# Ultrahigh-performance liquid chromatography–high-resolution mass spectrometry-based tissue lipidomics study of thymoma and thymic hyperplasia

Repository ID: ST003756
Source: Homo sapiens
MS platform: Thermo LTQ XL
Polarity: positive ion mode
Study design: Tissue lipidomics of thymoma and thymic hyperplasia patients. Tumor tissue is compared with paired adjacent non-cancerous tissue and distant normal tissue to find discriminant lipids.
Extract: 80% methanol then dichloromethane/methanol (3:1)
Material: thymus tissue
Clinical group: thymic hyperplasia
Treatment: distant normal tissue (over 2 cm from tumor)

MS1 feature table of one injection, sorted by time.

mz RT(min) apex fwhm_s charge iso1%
762.665 10.80 1.0e4 12 1 54
728.639 10.80 9.4e3 14 - -
759.695 10.82 1.0e4 21 1 72
813.634 10.82 7.9e3 6 - -
760.674 10.83 1.5e4 6 - -
865.650 10.83 1.2e4 28 - -
338.331 10.83 1.1e4 30 - -
785.676 10.83 7.7e3 11 - -
824.652 10.83 7.6e3 24 - -
762.639 10.85 3.0e4 15 - -
384.337 10.85 1.7e4 18 - -
759.684 10.85 1.4e4 15 - -
759.595 10.85 1.1e4 13 - -
800.421 10.85 7.8e3 22 - -
759.609 10.86 2.7e4 19 - -
710.548 10.86 9.2e3 21 - -
811.636 10.88 1.6e4 14 - -
788.481 10.88 9.5e3 10 - -
788.660 10.90 5.3e4 6 - -
789.647 10.90 4.2e4 18 - -
788.572 10.90 3.4e4 25 - -
811.697 10.90 2.5e4 17 - -
789.555 10.90 2.2e4 7 - -
790.579 10.90 1.8e4 10 - -
813.693 10.90 1.8e4 6 - -
200.108 10.90 1.7e4 21 - -
273.494 10.90 1.0e4 27 - -
790.663 10.90 7.7e3 13 - -
798.590 10.91 2.3e4 27 1 27
788.468 10.91 1.4e4 13 - -
759.587 10.91 1.2e4 27 - -
788.754 10.91 1.1e4 13 - -
788.393 10.91 8.2e3 6 3 115
413.785 10.91 8.0e3 16 - -
805.577 10.91 7.6e3 27 - -
788.695 10.93 2.4e4 10 1 54
197.157 10.93 1.7e4 31 - -
788.708 10.93 1.6e4 9 1 47
788.514 10.93 1.5e4 17 1 56
826.570 10.93 1.4e4 28 - -
751.548 10.93 1.2e4 26 - -
812.599 10.93 1.1e4 28 - -
788.771 10.93 1.0e4 10 - -
800.427 10.93 8.8e3 5 - -
789.511 10.93 7.5e3 12 - -
198.235 10.94 2.1e4 7 - -
833.649 10.97 1.4e4 32 - -
728.512 10.97 1.3e4 18 - -
781.596 10.97 9.0e3 16 - -
197.408 10.97 8.9e3 30 - -
785.719 10.97 8.2e3 16 - -
814.676 10.99 4.1e4 30 1 17
200.106 10.99 1.6e4 7 - -
789.678 10.99 1.4e4 14 - -
789.530 10.99 8.0e3 17 - -
788.583 11.00 6.9e4 30 1 58
789.656 11.00 4.8e4 8 1 24
789.586 11.00 3.4e4 13 - -
759.673 11.00 2.8e4 25 - -
762.576 11.00 2.2e4 11 - -
789.669 11.00 1.9e4 28 - -
812.633 11.00 1.6e4 17 - -
729.539 11.00 1.2e4 9 - -
763.640 11.00 9.4e3 12 - -
1171.954 11.00 7.4e3 32 1 104
785.629 11.02 2.7e4 13 1 57
966.165 11.02 9.5e3 17 - -
618.581 11.02 8.6e3 20 - -
280.264 11.02 8.5e3 48 - -
594.573 11.02 8.0e3 33 - -
788.539 11.03 2.8e4 14 - -
198.238 11.03 2.5e4 12 - -
766.574 11.03 2.5e4 34 - -
734.605 11.03 1.2e4 28 1 54
788.488 11.03 1.1e4 20 1 53
785.572 11.03 8.0e3 6 - -
728.624 11.03 7.4e3 9 - -
791.643 11.05 1.4e4 7 - -
728.584 11.06 2.7e4 9 - -
759.608 11.06 2.6e4 13 - -
811.631 11.06 2.1e4 19 - -
384.337 11.06 1.6e4 11 - -
200.110 11.06 1.5e4 8 - -
429.415 11.06 1.2e4 24 - -
807.634 11.08 1.6e4 23 1 46
788.669 11.09 3.5e4 30 - -
788.758 11.09 9.7e3 23 - -
762.645 11.11 2.9e4 22 - -
785.689 11.11 2.5e4 17 1 53
789.578 11.11 2.5e4 8 - -
759.670 11.11 1.8e4 15 1 44
638.573 11.11 7.4e3 9 - -
811.642 11.13 1.4e4 5 - -
813.694 11.14 1.5e4 6 - -
788.704 11.14 1.5e4 21 1 43
788.455 11.14 9.9e3 26 - -
788.775 11.14 9.7e3 11 - -
799.638 11.14 8.1e3 28 - -
789.582 11.17 2.0e4 4 - -
864.646 11.17 1.7e4 32 - -
788.710 11.17 1.3e4 15 1 50
662.572 11.17 7.9e3 19 - -
855.615 11.17 7.8e3 34 1 74
794.569 11.17 7.5e3 20 - -
788.730 11.19 1.3e4 15 - -
429.419 11.19 1.3e4 22 - -
811.726 11.19 8.1e3 19 - -
816.637 11.20 4.6e4 40 - -
481.517 11.22 8.2e4 31 1 12
644.598 11.22 2.7e4 32 1 47
788.740 11.22 1.1e4 16 - -
788.530 11.23 1.6e4 15 1 42
789.694 11.23 1.1e4 11 - -
637.624 11.23 1.1e4 19 1 51
759.611 11.23 8.4e3 11 - -
198.238 11.27 1.8e4 6 - -
785.690 11.27 1.6e4 25 - -
791.643 11.27 1.0e4 7 - -
864.856 11.27 7.5e3 35 - -
787.680 11.30 1.1e4 8 - -
812.634 11.30 1.0e4 15 - -
811.604 11.31 2.8e4 21 - -
198.240 11.31 1.7e4 5 - -
200.106 11.31 1.4e4 10 - -
338.333 11.31 1.0e4 7 - -
762.643 11.33 1.2e4 19 1 27
267.983 11.34 8.6e3 17 - -
198.240 11.38 1.6e4 10 - -
572.441 11.38 9.3e3 68 - -
823.638 11.39 7.5e3 17 - -
755.579 11.46 8.1e4 33 1 21
785.695 11.47 1.0e4 12 - -
788.594 11.49 2.3e4 11 - -
200.109 11.49 1.1e4 16 - -
198.242 11.54 1.4e4 15 - -
429.393 11.55 1.3e4 49 - -
720.554 11.55 9.9e3 26 1 37
429.391 11.55 9.7e3 27 - -
817.640 11.55 9.3e3 35 - -
338.328 11.55 9.2e3 22 - -
788.545 11.58 3.4e4 76 - -
840.647 11.58 1.5e4 51 1 57
863.852 11.58 1.1e4 32 - -
587.548 11.58 7.5e3 31 - -
384.336 11.60 1.6e4 16 - -
785.621 11.62 9.4e3 16 - -
716.560 11.70 4.7e4 31 - -
822.599 11.70 1.1e4 14 - -
776.616 11.71 1.9e4 37 1 46
790.643 11.71 1.1e4 8 - -
756.635 11.73 1.9e4 12 1 41
384.337 11.73 1.6e4 23 - -
788.593 11.73 1.4e4 13 - -
598.576 11.73 9.5e3 45 - -
200.105 11.73 9.0e3 9 - -
717.562 11.74 1.9e4 27 - -
605.526 11.78 9.0e3 14 - -
429.396 11.81 1.3e4 19 1 32
605.535 11.81 8.6e3 16 - -
384.340 11.83 2.2e4 6 - -
789.665 11.83 1.1e4 54 - -
746.539 11.83 8.2e3 28 - -
200.107 11.84 8.8e3 34 - -
605.516 11.86 1.1e4 6 - -
198.236 11.89 1.3e4 4 - -
384.359 11.91 1.5e4 36 - -
746.545 11.94 1.0e4 21 - -
772.586 11.97 4.7e4 47 - -
782.650 11.97 1.2e4 14 1 38
606.516 12.01 8.3e3 6 - -
773.589 12.02 1.9e4 18 1 24
198.241 12.04 1.0e4 9 - -
761.653 12.05 4.1e4 34 1 43
338.334 12.05 8.1e3 4 - -
200.106 12.05 8.0e3 14 - -
214.090 12.09 1.3e4 35 - -
123.055 12.16 4.3e4 342 - -
787.670 12.21 1.2e4 21 - -
620.452 12.24 9.4e3 17 1 46
746.603 12.26 4.3e4 39 - -
813.684 12.26 4.2e4 30 1 45
844.605 12.26 3.2e4 46 - -
774.626 12.26 1.6e4 32 - -
198.234 12.26 1.2e4 9 - -
114.091 12.26 8.3e3 27 - -
429.418 12.27 1.3e4 17 - -
762.218 12.27 1.2e4 27 1 31
786.251 12.27 9.5e3 8 1 60
774.631 12.29 1.6e4 11 - -
747.607 12.32 2.0e4 41 - -
429.396 12.34 2.1e4 17 - -
605.517 12.34 8.7e3 8 - -
831.695 12.35 6.3e4 33 1 43
845.609 12.37 1.4e4 39 - -
401.374 12.37 7.7e3 107 - -
773.627 12.42 7.7e4 37 - -
200.111 12.42 7.8e3 10 - -
427.390 12.44 1.9e4 125 - -
805.678 12.44 8.6e3 33 - -
200.108 12.44 7.5e3 8 - -
